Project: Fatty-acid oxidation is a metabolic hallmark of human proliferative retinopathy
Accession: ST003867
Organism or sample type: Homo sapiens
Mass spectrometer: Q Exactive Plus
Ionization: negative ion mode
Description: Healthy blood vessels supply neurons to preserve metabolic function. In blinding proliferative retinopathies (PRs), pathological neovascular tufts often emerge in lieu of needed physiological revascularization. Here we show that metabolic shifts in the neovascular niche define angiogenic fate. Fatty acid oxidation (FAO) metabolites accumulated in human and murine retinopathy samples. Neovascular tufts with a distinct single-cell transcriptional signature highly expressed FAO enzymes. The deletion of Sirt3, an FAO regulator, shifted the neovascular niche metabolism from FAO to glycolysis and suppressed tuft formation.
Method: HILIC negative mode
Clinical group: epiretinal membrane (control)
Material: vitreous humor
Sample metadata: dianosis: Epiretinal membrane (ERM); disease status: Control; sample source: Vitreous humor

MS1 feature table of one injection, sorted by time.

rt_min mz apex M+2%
6.21 172.950 1.8e5 -
6.22 212.065 3.5e5 -
6.22 115.004 1.5e5 -
6.22 99.006 1.1e6 -
6.22 141.012 2.1e5 -
6.22 519.333 2.0e5 -
6.23 127.001 1.6e6 -
6.23 116.929 5.3e5 -
6.23 196.029 2.1e5 -
6.23 511.275 1.7e5 -
6.23 239.017 8.7e5 -
6.24 120.013 2.2e5 -
6.24 172.965 1.9e5 -
6.25 141.011 2.3e5 -
6.26 105.019 1.6e6 -
6.27 172.952 1.5e5 -
6.29 212.089 2.4e5 -
6.29 213.075 2.3e5 -
6.29 214.079 1.6e5 -
6.30 127.001 1.6e6 -
6.31 116.929 5.4e5 -
6.31 115.004 1.6e5 -
6.31 105.019 1.6e6 -
6.31 71.014 1.5e5 -
6.32 172.950 1.9e5 -
6.35 142.020 1.3e6 -
6.35 175.036 2.7e5 -
6.36 127.001 1.4e6 -
6.36 213.075 2.2e5 -
6.36 364.239 3.4e5 -
6.37 175.036 2.6e5 -
6.42 212.067 3.0e5 -
6.42 141.023 2.3e5 -
6.43 108.996 1.3e6 -
6.43 95.980 4.0e5 -
6.43 71.014 1.6e5 -
6.43 105.019 1.6e6 -
6.43 135.030 6.2e5 -
6.43 175.036 2.3e5 -
6.43 141.012 1.8e5 -
6.43 450.323 1.5e5 -
6.46 141.021 4.1e5 -
6.46 141.024 2.0e5 -
6.47 87.009 1.8e6 -
6.48 116.929 5.7e5 -
6.48 175.036 2.6e5 -
6.49 105.019 1.6e6 -
6.50 108.996 1.3e6 -
6.50 172.968 1.7e5 -
6.51 105.019 1.7e6 -
6.51 142.021 1.3e6 -
6.51 442.271 1.5e5 -
6.52 141.012 2.1e5 -
6.52 115.004 1.9e5 -
6.53 172.951 2.1e5 -
6.54 90.986 1.8e5 -
6.56 175.037 2.6e5 -
6.57 142.999 2.9e5 -
6.59 135.030 5.1e5 -
6.59 115.004 1.9e5 -
6.60 87.009 1.4e6 -
6.60 141.013 1.7e5 -
6.60 76.970 1.8e6 -
6.60 105.019 1.7e6 -
6.60 119.017 7.7e5 -
6.60 194.906 4.7e5 -
6.60 175.035 2.9e5 -
6.60 213.075 2.2e5 -
6.60 141.011 1.9e5 -
6.61 95.980 4.0e5 -
6.61 172.952 2.2e5 -
6.63 142.021 9.7e5 -
6.65 87.009 1.2e6 -
6.65 141.024 1.6e5 -
6.67 212.086 2.7e5 -
6.68 127.001 1.2e6 -
6.70 87.009 1.2e6 -
6.71 142.999 2.7e5 -
6.71 115.004 2.0e5 -
6.73 135.030 6.1e5 -
6.73 175.037 2.6e5 -
6.73 141.013 1.6e5 -
6.74 141.012 1.7e5 -
6.74 214.079 1.6e5 -
6.74 487.284 1.5e5 -
6.75 105.019 1.7e6 -
6.75 599.382 2.4e5 -
6.77 87.009 1.0e6 -
6.77 142.999 2.6e5 -
6.77 115.004 2.3e5 -
6.78 116.929 5.7e5 -
6.80 105.019 1.7e6 -
6.80 156.991 1.2e6 -
6.80 108.996 1.1e6 -
6.80 87.009 9.9e5 -
6.81 554.372 2.8e5 -
6.81 115.004 2.5e5 -
6.82 141.021 2.9e5 -
6.83 127.002 9.8e5 -
6.83 116.929 5.2e5 -
6.83 213.075 2.0e5 -
6.83 105.019 1.6e6 -
6.83 175.036 2.8e5 -
6.83 141.012 1.7e5 -
6.84 142.020 9.9e5 -
6.84 175.037 2.3e5 -
6.87 76.970 1.8e6 -
6.87 142.999 2.4e5 -
6.89 141.023 1.7e5 -
6.90 141.011 1.5e5 -
6.92 108.996 1.2e6 -
6.92 76.970 1.8e6 -
6.92 95.980 4.4e5 -
6.93 142.999 2.9e5 -
6.93 132.996 3.2e5 -
6.96 175.036 2.5e5 -
6.96 617.350 1.6e5 -
6.97 425.292 5.0e5 -
7.00 141.023 1.7e5 -
7.00 108.996 1.2e6 -
7.00 156.944 3.8e5 -
7.02 142.020 9.8e5 -
7.02 119.017 6.7e5 -
7.02 116.929 4.2e5 -
7.02 95.980 4.1e5 -
7.02 365.223 3.5e5 -
7.02 175.035 2.6e5 -
7.03 105.019 1.7e6 -
7.04 172.950 2.6e5 -
7.04 142.999 2.5e5 -
7.04 141.011 1.6e5 -
7.07 188.057 6.3e5 -
7.07 135.030 5.3e5 -
7.09 105.019 1.7e6 -
7.10 205.072 3.1e5 -
7.11 175.037 2.0e5 -
7.12 76.970 1.8e6 -
7.12 187.061 2.0e5 -
7.12 115.004 9.1e5 -
7.14 130.051 8.3e5 -
7.15 76.970 1.7e6 -
7.15 156.030 1.9e5 -
7.15 130.051 9.0e5 -
7.16 108.996 1.1e6 -
7.17 135.030 4.5e5 -
7.17 187.098 3.7e5 -
7.17 114.020 3.4e5 -
7.17 173.046 3.0e5 -
7.17 88.040 2.9e5 -
7.17 142.999 2.8e5 -
7.19 99.045 3.0e5 -
7.19 173.082 2.8e5 -
7.19 87.009 4.4e5 -
7.19 159.066 4.1e5 -
7.20 142.999 2.6e5 -
7.20 105.019 1.8e6 -
7.21 115.004 1.3e6 -
7.21 175.061 2.4e5 -
7.21 213.075 1.9e5 -
7.22 108.996 1.1e6 -
7.22 243.160 1.7e5 -
7.23 127.002 6.9e5 -
7.23 145.051 7.4e5 -
7.24 76.970 1.9e6 -
7.24 135.030 5.2e5 -
7.24 152.986 1.6e5 -
7.24 132.038 1.5e5 -
7.24 191.056 2.4e5 -
7.27 115.004 1.3e6 -
7.27 87.045 4.1e5 -
7.27 142.999 1.9e5 -
7.27 113.024 1.5e5 -
7.27 147.030 9.5e5 -
7.27 617.350 1.5e5 -
7.28 73.029 6.6e5 -
7.29 118.023 3.7e5 -
7.30 105.019 1.6e6 -
7.30 73.029 1.2e6 -
7.30 127.002 7.8e5 -
7.31 142.999 2.4e5 -
7.31 133.014 4.3e5 -
7.31 73.029 1.7e6 -
7.33 73.029 1.8e6 -
7.34 99.009 9.2e5 -
7.34 142.020 7.5e5 -
7.34 172.950 2.5e5 -
7.34 142.999 2.2e5 -
7.35 135.030 6.5e5 -
7.36 73.029 1.6e6 -
7.36 108.996 1.0e6 -
7.36 213.075 2.2e5 -
7.37 142.999 2.0e5 -
7.37 272.089 1.5e5 -
7.38 163.025 2.2e5 -
7.38 89.024 1.8e6 -
7.39 142.999 2.0e5 -
7.40 108.996 1.1e6 -
7.40 76.970 1.9e6 -
7.41 135.030 1.2e6 -
7.41 71.014 5.2e5 -
